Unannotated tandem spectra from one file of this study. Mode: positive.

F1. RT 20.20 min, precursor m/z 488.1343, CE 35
471.235:11.7 | 471.130:56.8 | 470.286:8.0 | 470.123:79.8 | 442.129:7.8 | 414.133:9.0 | 399.142:14.8 | 398.139:100.0 | 388.118:7.9 | 372.123:11.4 | 358.107:31.1 | 331.227:8.0 | 331.120:37.0 | 330.113:8.1 | 314.117:20.7 | 313.217:9.7 | 313.198:55.1 | 313.142:10.2 | 313.109:64.1 | 312.159:12.9 | 312.100:19.3 | 311.220:8.9 | 311.182:9.4 | 311.142:13.4 | 295.206:10.5 | 295.099:8.6 | 275.059:7.8 | 212.013:96.6

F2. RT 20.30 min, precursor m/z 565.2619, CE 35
389.243:100.0

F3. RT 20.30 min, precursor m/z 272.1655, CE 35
254.207:6.8 | 254.190:6.8 | 253.204:23.6 | 253.186:23.0 | 189.132:2.4 | 184.089:12.0 | 184.078:10.2 | 168.093:38.1 | 89.081:3.2 | 88.076:100.0

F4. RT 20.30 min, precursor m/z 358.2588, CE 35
341.223:13.4 | 341.198:7.8 | 341.184:12.8 | 341.159:8.0 | 341.048:21.0 | 341.022:11.7 | 340.176:7.2 | 340.129:8.4 | 340.103:5.1 | 340.065:8.7 | 340.039:5.1 | 339.206:9.0 | 336.076:8.7 | 336.051:4.7 | 300.197:10.1 | 300.176:5.4 | 299.172:62.5 | 215.169:8.9 | 197.158:6.2 | 179.146:5.3 | 161.135:4.3 | 156.149:6.1 | 155.146:91.5 | 145.052:7.7 | 144.104:6.1 | 138.138:5.4 | 137.135:100.0 | 95.087:27.8

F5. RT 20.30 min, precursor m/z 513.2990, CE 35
454.244:38.5 | 454.203:25.0 | 452.301:23.4 | 452.260:16.6 | 426.283:8.2 | 394.309:10.3 | 392.294:20.1 | 392.261:14.1 | 379.280:10.5 | 378.277:66.4 | 378.246:43.7 | 338.187:16.4 | 338.161:8.6 | 337.209:16.0 | 337.184:9.5 | 334.221:9.0 | 333.217:100.0 | 333.191:61.8 | 310.193:49.1 | 310.170:28.2 | 231.180:17.6 | 231.165:8.9 | 213.169:7.3 | 204.128:7.7 | 203.184:21.8 | 203.172:10.1 | 189.168:27.2 | 189.157:13.9

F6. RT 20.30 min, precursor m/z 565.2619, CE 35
548.358:7.4 | 548.306:5.1 | 547.356:26.0 | 547.301:20.5 | 390.247:100.0 | 390.214:61.7 | 388.319:8.8 | 388.287:5.7 | 371.229:3.5

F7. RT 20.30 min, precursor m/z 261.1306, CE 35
249.070:89.6 | 244.096:10.6 | 243.210:10.3 | 243.174:34.6 | 243.138:100.0 | 243.114:18.2 | 243.101:39.1 | 240.065:10.5 | 233.154:7.9 | 233.117:15.7 | 232.141:7.0 | 231.138:8.7 | 225.164:10.6 | 225.128:13.5 | 219.101:6.9 | 216.113:27.6 | 215.143:20.8 | 215.106:9.4 | 201.164:11.2 | 201.127:19.7 | 201.091:6.6 | 188.118:6.2 | 187.112:32.3 | 173.096:11.8 | 165.091:7.2 | 159.117:9.5 | 149.059:8.7 | 145.101:9.7

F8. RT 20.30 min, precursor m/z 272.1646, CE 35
254.207:14.0 | 254.190:14.6 | 253.204:45.9 | 253.187:44.5 | 213.169:5.2 | 184.089:33.4 | 184.078:29.7 | 168.093:100.0 | 161.100:4.1 | 155.090:3.1 | 155.081:2.2 | 89.081:8.4

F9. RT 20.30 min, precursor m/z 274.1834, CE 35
258.026:11.3 | 257.109:100.0

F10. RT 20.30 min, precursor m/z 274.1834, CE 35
258.048:2.8 | 258.028:3.0 | 257.143:100.0

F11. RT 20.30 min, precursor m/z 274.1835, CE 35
258.018:10.7 | 257.102:100.0

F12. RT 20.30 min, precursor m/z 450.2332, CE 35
433.236:6.6 | 433.164:6.3 | 432.258:6.2 | 432.220:7.8 | 432.186:8.5 | 431.255:7.1 | 423.220:6.4 | 416.215:12.2 | 416.179:6.8 | 415.211:100.0 | 415.176:59.6 | 397.200:23.5 | 397.167:14.6 | 275.169:20.9 | 275.151:9.8 | 275.132:8.0 | 274.155:20.0 | 274.134:9.9 | 273.153:23.2 | 273.135:13.0 | 257.182:10.9 | 257.164:6.1 | 240.174:7.0 | 239.170:80.7 | 239.155:37.6 | 221.159:13.0 | 199.026:6.4 | 195.142:6.4

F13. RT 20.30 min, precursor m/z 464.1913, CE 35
289.093:3.0 | 289.044:3.1 | 288.068:100.0 | 203.059:11.6

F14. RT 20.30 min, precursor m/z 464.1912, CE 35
289.098:3.0 | 289.076:3.0 | 288.117:100.0 | 203.030:11.5

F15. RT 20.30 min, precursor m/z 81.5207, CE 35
79.019:57.6 | 70.013:3.1 | 56.965:100.0 | 54.034:5.7

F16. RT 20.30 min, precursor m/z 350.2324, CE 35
292.150:2.3 | 291.168:77.1 | 162.139:4.4 | 161.135:100.0 | 144.104:2.2

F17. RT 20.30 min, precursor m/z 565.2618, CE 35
390.127:3.7 | 389.172:100.0

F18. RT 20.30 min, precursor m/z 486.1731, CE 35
468.272:2.7 | 445.116:2.5 | 427.143:2.8 | 397.704:4.2 | 397.670:2.4 | 397.202:4.9 | 397.168:3.0 | 311.192:2.3 | 311.172:3.2 | 311.154:22.0 | 311.131:2.1 | 310.128:100.0 | 309.213:5.6 | 309.191:3.7 | 309.176:4.0 | 309.154:2.2

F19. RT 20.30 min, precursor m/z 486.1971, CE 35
471.145:5.7 | 469.274:3.4 | 469.242:2.6 | 469.167:2.0 | 468.272:26.1 | 468.239:2.7 | 467.293:4.6 | 467.229:3.9 | 463.202:7.0 | 445.192:3.1 | 411.250:2.3 | 407.163:2.9 | 359.207:2.9 | 345.181:7.6 | 329.164:4.1 | 311.219:11.8 | 311.181:8.4 | 311.162:2.8 | 311.144:13.5 | 310.208:8.0 | 310.141:100.0 | 309.204:25.5 | 309.168:7.0 | 307.190:2.4 | 293.187:2.0 | 293.138:3.4 | 291.195:2.5

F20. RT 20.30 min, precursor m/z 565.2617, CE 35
389.170:100.0

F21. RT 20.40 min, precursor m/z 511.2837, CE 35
494.256:14.1 | 494.192:8.2 | 453.213:7.7 | 452.251:10.5 | 452.210:49.6 | 451.270:5.3 | 450.267:30.3 | 424.251:12.8 | 392.280:15.7 | 390.264:13.0 | 382.205:7.7 | 377.252:10.2 | 376.248:73.8 | 336.222:15.1 | 336.186:4.5 | 335.219:100.0 | 335.184:32.3 | 335.150:6.0 | 332.194:9.4 | 331.190:75.6 | 317.209:8.0 | 308.168:19.6 | 293.069:5.1 | 229.159:15.6 | 211.148:8.2 | 201.164:22.9 | 187.148:21.5 | 159.117:5.6

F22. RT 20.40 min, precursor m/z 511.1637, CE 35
275.929:2.4 | 275.897:2.4 | 275.026:100.0

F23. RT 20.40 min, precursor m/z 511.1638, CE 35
275.905:2.5 | 275.855:2.4 | 275.003:100.0

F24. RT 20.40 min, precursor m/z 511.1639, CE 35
275.914:9.6 | 275.033:100.0

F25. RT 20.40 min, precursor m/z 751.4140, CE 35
598.367:5.7 | 597.364:37.3 | 448.238:11.8 | 447.235:100.0 | 322.151:3.0 | 306.181:9.0 | 305.186:13.9 | 293.186:12.3

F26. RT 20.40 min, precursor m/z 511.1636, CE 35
492.253:2.8 | 335.230:2.3 | 335.193:3.9 | 316.095:7.9 | 294.081:2.6 | 294.060:5.3 | 293.057:66.6 | 276.070:4.0 | 276.051:7.9 | 275.047:100.0 | 249.086:3.6 | 175.046:3.6

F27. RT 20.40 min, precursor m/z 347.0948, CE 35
330.217:9.4 | 330.192:5.7 | 329.221:5.0 | 329.198:2.9 | 329.184:5.8 | 329.159:2.7 | 329.124:2.6 | 328.241:2.9 | 328.216:2.1 | 311.210:3.1 | 301.189:3.8 | 301.167:2.1 | 286.172:2.5 | 268.130:12.5 | 267.127:100.0 | 253.059:2.2 | 239.043:3.4 | 238.186:3.8 | 227.043:2.3 | 226.186:3.1 | 173.100:6.7 | 161.099:2.9 | 159.083:7.9 | 147.083:13.0 | 133.067:10.7 | 121.067:2.1 | 107.051:12.1 | 102.093:3.5

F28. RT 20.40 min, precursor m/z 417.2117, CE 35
400.220:18.4 | 400.182:32.9 | 400.148:16.9 | 400.126:7.8 | 399.261:14.9 | 399.238:33.2 | 399.216:100.0 | 399.182:68.0 | 399.161:14.1 | 398.328:8.0 | 398.250:10.6 | 398.216:11.0 | 381.204:15.6 | 381.173:13.5 | 292.126:17.1 | 291.114:18.0 | 291.093:8.4 | 290.111:8.4 | 242.124:13.7 | 242.108:8.3 | 241.186:17.6 | 241.171:7.7 | 241.147:10.9 | 241.127:10.9 | 241.092:40.6 | 241.076:19.2 | 223.174:20.2 | 223.160:9.2

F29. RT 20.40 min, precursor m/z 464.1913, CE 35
289.039:12.3 | 288.086:100.0 | 203.057:2.7

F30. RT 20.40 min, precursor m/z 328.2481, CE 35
311.211:20.9 | 311.188:13.4 | 311.175:16.5 | 311.152:10.2 | 311.137:5.9 | 311.115:5.5 | 310.175:8.0 | 310.154:5.4 | 305.021:8.6 | 285.193:6.1 | 283.182:10.4 | 282.141:5.9 | 270.186:73.9 | 270.167:35.3 | 264.172:6.9 | 263.169:6.4 | 254.209:12.8 | 253.202:8.1 | 185.157:16.2 | 185.147:6.5 | 168.150:6.2 | 167.146:87.6 | 150.138:7.4 | 149.135:100.0 | 144.104:11.6 | 133.088:11.9 | 123.118:17.8 | 121.103:5.6

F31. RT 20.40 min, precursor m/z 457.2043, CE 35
282.066:2.6 | 281.172:100.0

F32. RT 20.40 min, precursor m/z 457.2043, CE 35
281.100:100.0

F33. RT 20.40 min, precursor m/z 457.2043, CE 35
282.067:4.5 | 281.121:100.0

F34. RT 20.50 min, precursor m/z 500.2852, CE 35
466.270:29.6 | 466.227:19.2 | 448.258:11.8 | 448.218:7.2 | 447.215:8.3 | 429.243:3.7 | 327.144:2.9 | 325.208:13.8 | 325.185:7.9 | 325.171:3.2 | 324.263:2.8 | 324.197:4.1 | 323.193:4.7 | 307.236:16.0 | 307.213:8.7 | 307.198:4.1 | 290.228:5.7 | 290.207:3.3 | 289.224:10.9 | 289.204:26.7 | 289.186:9.5 | 289.168:3.8 | 272.216:13.3 | 272.198:6.3 | 271.213:100.0 | 254.205:3.9 | 253.202:24.0 | 253.185:11.8

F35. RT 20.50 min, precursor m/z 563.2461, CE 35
388.113:3.4 | 388.069:3.7 | 387.160:100.0

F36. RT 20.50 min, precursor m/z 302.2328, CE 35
243.167:100.0 | 243.151:98.8 | 141.131:2.2

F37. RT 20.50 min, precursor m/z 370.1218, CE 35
353.248:5.4 | 352.156:2.2 | 352.115:2.5 | 351.234:5.8 | 351.195:2.3 | 351.179:2.1 | 327.083:2.4 | 326.096:15.1 | 325.119:2.4 | 324.116:16.3 | 323.158:15.5 | 322.155:100.0 | 311.269:3.2 | 310.089:4.2 | 308.121:8.8 | 307.188:2.2 | 290.138:3.2 | 282.106:3.5 | 270.078:2.1 | 269.074:20.1 | 239.063:2.6 | 227.064:10.9 | 222.111:3.9 | 221.107:31.2 | 195.137:2.4 | 193.120:5.6 | 178.032:2.3

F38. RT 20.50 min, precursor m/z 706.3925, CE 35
688.382:8.3 | 663.386:4.2 | 646.362:3.8 | 594.336:9.7 | 593.333:46.6 | 582.310:6.7 | 581.306:35.8 | 580.296:15.3 | 579.292:3.2 | 563.297:4.3 | 538.302:4.8 | 520.292:3.1 | 508.244:12.8 | 464.254:3.6 | 456.224:2.5 | 415.216:11.8 | 414.213:100.0 | 383.160:7.9 | 372.203:23.2 | 371.227:3.6 | 370.224:30.2 | 329.216:3.0 | 328.213:30.6 | 289.129:22.9 | 271.119:3.6 | 245.140:8.2 | 229.108:5.4 | 203.129:4.0

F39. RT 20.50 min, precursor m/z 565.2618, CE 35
390.057:2.5 | 389.193:100.0

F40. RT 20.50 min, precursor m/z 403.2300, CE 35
331.194:100.0

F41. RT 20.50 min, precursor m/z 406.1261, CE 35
389.194:2.5 | 388.255:2.7 | 388.117:3.1 | 387.253:6.5 | 383.080:10.7 | 375.251:6.9 | 365.070:3.7 | 277.101:5.4 | 275.147:2.1 | 274.144:20.8 | 231.099:4.4 | 230.094:29.2 | 229.086:2.0 | 212.083:7.4 | 186.100:7.7 | 185.096:100.0 | 184.088:2.4 | 171.081:2.8 | 170.073:7.2 | 153.070:2.0

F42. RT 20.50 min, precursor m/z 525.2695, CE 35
508.283:17.1 | 508.235:11.0 | 507.280:96.8 | 507.232:65.9 | 507.200:6.4 | 489.268:30.6 | 489.223:21.3 | 415.263:7.4 | 350.216:100.0 | 349.249:74.9 | 349.222:50.6 | 349.208:65.6 | 349.183:31.9 | 348.235:8.6 | 332.240:8.6 | 331.237:59.6 | 331.212:34.1 | 319.237:41.9 | 319.213:24.2 | 313.226:20.8 | 313.203:11.5 | 302.228:9.4 | 301.225:62.9 | 301.203:35.6 | 295.214:12.6 | 269.197:6.2 | 204.091:21.2 | 204.079:9.2

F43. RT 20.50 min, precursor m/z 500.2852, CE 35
466.270:56.7 | 466.227:36.6 | 448.258:21.0 | 448.218:13.5 | 447.286:5.6 | 447.255:45.3 | 447.215:69.8 | 429.243:7.6 | 325.208:27.7 | 325.186:19.6 | 325.169:9.2 | 324.263:5.4 | 324.196:6.1 | 323.193:7.9 | 307.236:28.8 | 307.213:15.9 | 307.198:7.2 | 290.228:10.8 | 290.207:6.2 | 289.224:100.0 | 289.204:52.8 | 289.186:14.2 | 289.168:5.4 | 272.216:27.1 | 272.198:13.2 | 254.205:7.3 | 253.202:42.8 | 253.185:21.0

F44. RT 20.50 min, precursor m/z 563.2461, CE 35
387.120:100.0

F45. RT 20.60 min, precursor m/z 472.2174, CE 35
455.175:16.3 | 455.135:10.3 | 437.197:8.3 | 437.160:5.7 | 413.163:4.7 | 413.128:2.6 | 395.152:10.0 | 395.119:6.0 | 371.178:3.5 | 371.148:2.3 | 367.155:3.0 | 315.158:2.7 | 297.176:2.3 | 297.155:5.0 | 297.125:2.8 | 295.197:4.2 | 295.175:2.4 | 280.170:17.7 | 280.150:9.3 | 279.147:100.0 | 262.159:4.7 | 262.141:2.5 | 261.155:10.6 | 261.138:24.0 | 166.097:4.8 | 165.085:5.1

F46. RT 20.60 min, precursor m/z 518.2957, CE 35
491.215:25.1 | 491.168:13.3 | 461.202:6.7 | 459.240:43.8 | 459.199:28.4 | 360.190:16.6 | 360.161:10.2 | 359.185:9.3 | 343.278:11.4 | 343.252:7.8 | 343.197:10.6 | 343.176:7.2 | 342.275:89.0 | 342.248:49.8 | 342.180:19.5 | 342.153:12.6 | 342.139:6.8 | 341.176:8.5 | 320.144:7.8 | 284.202:9.2 | 283.198:100.0 | 283.178:50.6 | 277.151:25.7 | 277.132:12.8 | 261.067:62.9 | 261.050:30.0 | 243.056:32.6 | 243.040:15.3

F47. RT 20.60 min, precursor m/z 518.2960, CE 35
500.257:7.1 | 491.214:16.7 | 491.168:8.3 | 460.244:14.0 | 460.203:8.5 | 459.199:78.1 | 454.310:7.7 | 360.190:13.3 | 360.161:7.4 | 359.186:9.8 | 343.235:7.4 | 343.197:8.9 | 343.138:7.4 | 342.275:24.9 | 342.248:14.7 | 342.180:15.0 | 341.176:7.8 | 320.144:10.9 | 284.202:14.9 | 284.182:7.6 | 283.215:8.0 | 283.166:8.2 | 277.151:11.8 | 261.068:100.0 | 261.050:47.5 | 243.056:17.5 | 243.040:8.0 | 181.162:8.2

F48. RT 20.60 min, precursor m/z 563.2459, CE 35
388.076:14.5 | 387.139:100.0

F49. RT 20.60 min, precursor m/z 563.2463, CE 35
558.255:2.1 | 557.252:7.5 | 546.180:6.3 | 546.126:5.6 | 545.366:6.3 | 545.126:4.6 | 503.164:5.9 | 502.141:4.8 | 490.184:5.6 | 484.174:16.4 | 484.129:10.0 | 472.173:7.8 | 472.131:4.9 | 429.260:15.3 | 429.223:10.0 | 428.257:100.0 | 428.220:61.1 | 428.195:6.1 | 406.242:5.6 | 405.240:43.7 | 405.205:26.9 | 388.161:9.2 | 200.029:4.4 | 199.026:93.8 | 199.014:38.6 | 181.014:7.0

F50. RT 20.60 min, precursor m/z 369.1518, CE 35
352.187:6.0 | 352.160:3.5 | 351.242:4.8 | 351.192:5.1 | 351.167:3.6 | 351.151:5.0 | 350.213:2.7 | 306.189:2.0 | 305.181:2.4 | 305.127:6.5 | 305.105:3.4 | 290.147:30.4 | 290.126:15.7 | 277.149:2.3 | 269.019:8.0 | 269.000:3.8 | 242.114:6.1 | 242.098:2.3 | 237.115:2.8 | 224.103:26.2 | 224.089:11.5 | 201.117:16.3 | 201.105:6.4 | 189.059:4.0 | 183.105:4.9 | 170.054:3.1 | 169.050:100.0 | 111.045:3.6

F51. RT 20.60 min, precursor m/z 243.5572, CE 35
241.055:24.9 | 232.049:88.4 | 225.164:10.5 | 225.128:14.2 | 223.044:15.9 | 219.967:8.1 | 215.143:5.7 | 215.107:5.5 | 201.128:4.0 | 201.091:3.2 | 197.133:7.0 | 197.096:10.5 | 187.148:4.2 | 187.112:5.1 | 183.117:6.2 | 173.133:3.4 | 173.096:3.4 | 169.101:3.5 | 167.086:6.4 | 161.132:2.8 | 161.096:3.8 | 159.117:3.0 | 147.117:3.8 | 141.128:6.3 | 123.117:8.5 | 86.032:4.0 | 85.029:100.0 | 71.086:13.9
